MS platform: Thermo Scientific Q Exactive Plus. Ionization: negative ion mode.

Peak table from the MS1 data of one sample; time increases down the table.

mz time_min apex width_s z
304.1044 6.01 1.4e5 3 1
229.0987 6.01 1.3e5 3 1
533.2738 6.01 1.1e5 4 1
243.1718 6.02 4.4e5 4 1
254.1040 6.02 4.1e5 3 1
267.0880 6.02 1.4e5 3 1
306.1386 6.02 1.1e5 5 1
287.1042 6.05 2.1e5 3 1
227.1294 6.06 2.2e5 3 1
305.2240 6.10 1.2e5 3 1
397.1721 6.10 9.8e4 3 1
278.1073 6.11 2.2e5 3 1
486.2576 6.11 9.8e4 3 1
281.1399 6.12 5.1e5 3 1
89.0246 6.13 7.6e5 7 -
112.9858 6.17 6.8e5 8 -
203.0930 6.17 3.3e5 3 1
163.0404 6.17 2.7e5 19 1
596.3060 6.17 1.0e5 2 1
519.2667 6.17 9.7e4 8 1
473.2249 6.18 1.2e5 3 1
277.1562 6.20 1.7e5 3 1
458.0035 6.21 9.1e5 4 1
441.0133 6.21 6.2e5 3 1
461.9973 6.21 2.6e5 4 1
445.0071 6.21 1.7e5 4 1
652.2954 6.21 9.9e4 3 1
432.9814 6.21 8.7e4 3 1
299.1504 6.22 2.3e5 4 1
227.1293 6.22 1.9e5 3 1
362.1462 6.22 1.3e5 3 1
346.1415 6.22 9.3e4 9 1
809.4110 6.23 1.1e5 9 2
363.1316 6.23 7.7e4 10 -
199.0591 6.24 1.4e5 4 1
85.0660 6.24 1.2e5 4 -
357.2149 6.25 9.7e4 3 1
465.2360 6.25 7.7e4 3 1
172.0983 6.26 2.3e5 4 1
333.1100 6.26 8.2e4 3 1
362.1650 6.30 1.2e5 3 1
270.1466 6.32 1.3e5 3 1
321.1462 6.33 1.7e5 4 1
652.7933 6.33 1.6e5 3 2
377.1361 6.33 1.5e5 3 1
344.1292 6.33 9.3e4 3 1
267.0881 6.33 8.9e4 3 1
563.1415 6.33 7.9e4 7 1
146.9662 6.35 3.4e5 18 -
323.1354 6.35 2.6e5 3 1
161.0281 6.37 7.7e4 5 -
190.0514 6.38 7.7e5 4 1
182.0827 6.38 1.5e5 5 1
261.5784 6.40 8.0e4 5 2
230.1403 6.40 8.7e5 3 1
89.0247 6.40 6.7e5 4 -
293.1361 6.40 1.4e5 4 1
164.0721 6.42 8.2e5 3 1
207.0780 6.42 5.5e5 4 1
271.9853 6.42 1.0e5 4 -
107.0502 6.42 7.5e4 4 -
116.9287 6.43 2.7e5 47 -
277.1563 6.43 9.2e4 4 1
441.1986 6.44 8.5e4 3 1
563.2931 6.44 9.2e4 9 1
357.2151 6.46 9.1e4 6 1
517.2514 6.49 2.3e5 3 1
338.0890 6.49 2.1e5 6 1
330.2042 6.49 1.7e5 4 -
201.1137 6.53 8.5e4 4 1
172.0983 6.54 2.4e5 3 1
239.0930 6.54 2.2e5 4 1
427.2342 6.54 1.2e5 3 1
112.9858 6.54 7.1e5 27 -
186.0776 6.54 2.0e5 36 -
225.1138 6.56 8.8e5 7 1
89.0246 6.56 7.1e5 21 -
115.0766 6.56 5.0e5 4 1
227.0542 6.56 8.8e4 4 -
287.1255 6.56 2.0e5 26 -
244.0443 6.56 9.3e4 4 -
215.0930 6.57 1.2e5 5 1
146.9663 6.58 4.0e5 16 -
300.1935 6.60 8.2e4 4 1
247.1193 6.61 3.0e5 3 1
288.0884 6.61 1.2e5 3 1
367.1041 6.62 4.7e5 3 1
142.0876 6.62 9.5e4 34 -
372.1130 6.64 9.8e4 4 1
112.9858 6.65 6.9e5 2 -
303.2084 6.66 8.2e4 3 1
277.0336 6.66 7.5e4 3 1
146.9663 6.67 4.1e5 7 -
250.1091 6.67 1.1e5 3 1
332.1624 6.69 2.2e5 15 -
373.1776 6.70 9.6e4 8 1
607.3198 6.70 9.3e4 9 1
423.2259 6.70 8.6e4 4 1
277.1564 6.71 3.9e5 3 1
247.1557 6.71 8.9e4 4 1
175.0980 6.72 1.3e5 3 1
314.2094 6.72 1.0e5 3 1
112.9858 6.74 7.1e5 5 -
165.0561 6.74 2.6e5 2 -
523.2535 6.74 1.3e5 3 1
485.2252 6.74 7.6e4 3 1
161.0459 6.75 1.2e5 11 1
547.2982 6.75 1.1e5 4 1
330.2043 6.75 8.0e4 3 1
564.2883 6.75 7.8e4 4 1
371.2197 6.75 7.7e4 3 1
561.2774 6.77 3.2e5 3 1
367.1617 6.77 2.6e5 3 1
637.2671 6.77 1.5e5 3 1
372.1129 6.77 1.3e5 3 1
202.1090 6.77 1.3e5 4 1
439.1479 6.77 9.8e4 3 1
397.0970 6.77 7.7e4 4 1
215.0931 6.78 7.4e4 6 -
217.1086 6.79 2.1e5 4 1
585.3266 6.80 2.4e5 3 1
163.0405 6.81 7.9e5 4 1
463.1556 6.81 8.7e4 3 1
380.0819 6.82 7.5e4 3 1
321.1926 6.83 1.2e5 6 1
227.1296 6.84 3.3e5 4 1
314.2096 6.85 9.0e4 3 1
300.1937 6.85 7.4e4 3 -
166.0595 6.88 3.5e5 3 -
384.1421 6.88 9.5e4 6 1
578.2679 6.88 7.6e4 3 1
367.1520 6.89 9.5e4 6 1
321.1464 6.90 9.7e5 6 1
203.0832 6.90 1.4e5 3 1
231.0782 6.90 1.1e5 3 1
505.2127 6.90 8.0e4 3 1
246.0891 6.91 2.8e5 4 1
447.2623 6.91 1.5e5 3 1
166.0594 6.91 4.9e5 2 -
512.3102 6.91 1.5e5 3 1
303.2085 6.94 4.8e5 3 1
320.1545 6.94 2.2e5 5 1
651.3458 6.94 7.8e4 9 1
544.2457 6.95 1.7e5 4 1
253.0724 6.95 1.4e5 3 1
247.1193 6.95 9.3e4 4 -
303.6073 6.95 7.7e4 4 2
426.1237 6.96 1.0e5 3 1
201.1138 6.96 8.0e4 4 -
116.9288 6.99 2.9e5 15 -
443.1753 6.99 1.4e5 3 1
195.0669 6.99 1.3e5 4 1
591.3243 7.00 3.6e5 3 1
608.3146 7.00 1.5e5 3 1
431.0990 7.00 1.4e5 5 1
316.1673 7.00 9.6e4 3 1
189.8586 7.00 7.9e4 42 -
121.0661 7.01 5.3e5 6 -
605.3037 7.01 4.0e5 4 1
792.2693 7.01 2.5e5 3 1
622.2935 7.01 8.8e4 9 1
147.0455 7.02 7.2e5 4 1
250.0338 7.02 1.8e5 4 1
264.9811 7.02 8.1e4 5 -
441.1232 7.02 1.0e5 3 1
279.1720 7.04 2.0e5 3 1
447.2622 7.05 2.0e5 3 1
162.0565 7.06 2.0e5 4 -
299.1142 7.07 3.9e5 3 1
261.1350 7.07 2.0e5 3 1
89.0246 7.09 7.6e5 23 -
146.9663 7.09 6.1e5 22 -
310.9867 7.09 1.6e5 5 1
355.9843 7.09 1.3e5 4 1
187.0380 7.09 8.5e4 4 -
318.9944 7.09 7.6e4 4 -
610.3215 7.09 7.5e4 2 -
112.9858 7.09 8.6e5 21 -
233.0436 7.09 7.2e5 8 1
353.1013 7.09 3.9e5 3 1
116.9288 7.09 3.1e5 28 -
431.0440 7.09 7.7e4 2 1
504.1389 7.10 9.4e4 3 1
197.0935 7.11 3.5e5 3 1
411.1880 7.13 1.2e5 3 1
311.1409 7.13 8.8e4 3 1
206.0827 7.14 5.5e5 4 1
146.9663 7.14 4.9e5 30 -
229.1087 7.16 2.4e5 3 1
203.1295 7.16 1.8e5 3 1
244.0655 7.20 3.6e5 5 1
373.1082 7.20 3.1e5 14 1
635.3507 7.22 6.1e5 3 1
652.3409 7.22 2.5e5 3 1
454.2681 7.22 8.8e4 3 1
241.8996 7.22 8.6e4 71 -
214.8806 7.23 1.6e5 47 -
187.8615 7.23 1.2e5 34 -
253.0724 7.24 4.4e5 3 1
649.3301 7.24 3.9e5 4 1
